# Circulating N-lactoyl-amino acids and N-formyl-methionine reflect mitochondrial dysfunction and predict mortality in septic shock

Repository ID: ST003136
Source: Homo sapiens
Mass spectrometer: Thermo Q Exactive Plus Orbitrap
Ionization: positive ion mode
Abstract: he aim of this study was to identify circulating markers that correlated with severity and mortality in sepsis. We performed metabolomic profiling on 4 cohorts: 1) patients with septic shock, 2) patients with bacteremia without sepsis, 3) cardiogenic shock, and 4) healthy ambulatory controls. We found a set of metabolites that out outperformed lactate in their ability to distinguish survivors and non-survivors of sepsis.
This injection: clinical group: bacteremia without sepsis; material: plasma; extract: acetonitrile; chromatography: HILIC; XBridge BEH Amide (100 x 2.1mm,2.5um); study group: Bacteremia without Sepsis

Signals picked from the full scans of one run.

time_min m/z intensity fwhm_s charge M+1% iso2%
1.40 74.060 1.1e6 5 - - -
1.40 97.076 9.2e5 4 - - -
1.40 113.071 4.5e5 6 - - -
1.40 167.092 3.5e5 5 - - -
1.40 125.071 3.4e5 5 - - -
1.40 97.040 2.3e5 5 - - -
1.40 87.055 2.2e5 6 - - -
1.43 85.076 1.4e6 4 - - -
1.43 72.081 6.8e5 5 - - -
1.43 101.071 6.2e5 6 - - -
1.43 199.169 4.8e5 5 - - -
1.43 148.039 3.2e5 4 - - -
1.43 104.071 2.0e5 6 - - -
1.43 89.071 1.1e5 6 - - -
1.45 230.085 1.3e6 4 - - -
1.45 415.169 1.2e6 5 - - -
1.45 197.165 1.1e6 5 - - -
1.45 254.009 9.7e5 5 - - -
1.45 166.086 8.9e5 6 - - -
1.45 168.066 8.5e5 5 - - -
1.45 265.049 8.1e5 5 - - -
1.45 239.164 5.3e5 4 - - -
1.45 311.128 4.0e5 4 - - -
1.45 198.058 3.9e5 5 - - -
1.45 144.982 3.3e5 6 - - -
1.45 279.232 3.3e5 5 - - -
1.45 209.129 3.1e5 5 - - -
1.45 130.086 2.9e5 6 - - -
1.45 327.123 2.8e5 4 - - -
1.45 309.112 2.7e5 5 - - -
1.45 146.060 2.7e5 7 - - -
1.45 269.984 2.2e5 4 - - -
1.45 299.258 1.8e5 5 - - -
1.45 194.118 1.3e5 6 - - -
1.45 167.107 6.0e4 6 - - -
1.46 110.060 1.1e6 10 - - -
1.46 581.239 1.1e6 5 1 38 -
1.46 172.133 9.3e5 6 - - -
1.46 266.080 7.2e5 5 - - -
1.46 260.168 6.4e5 5 - - -
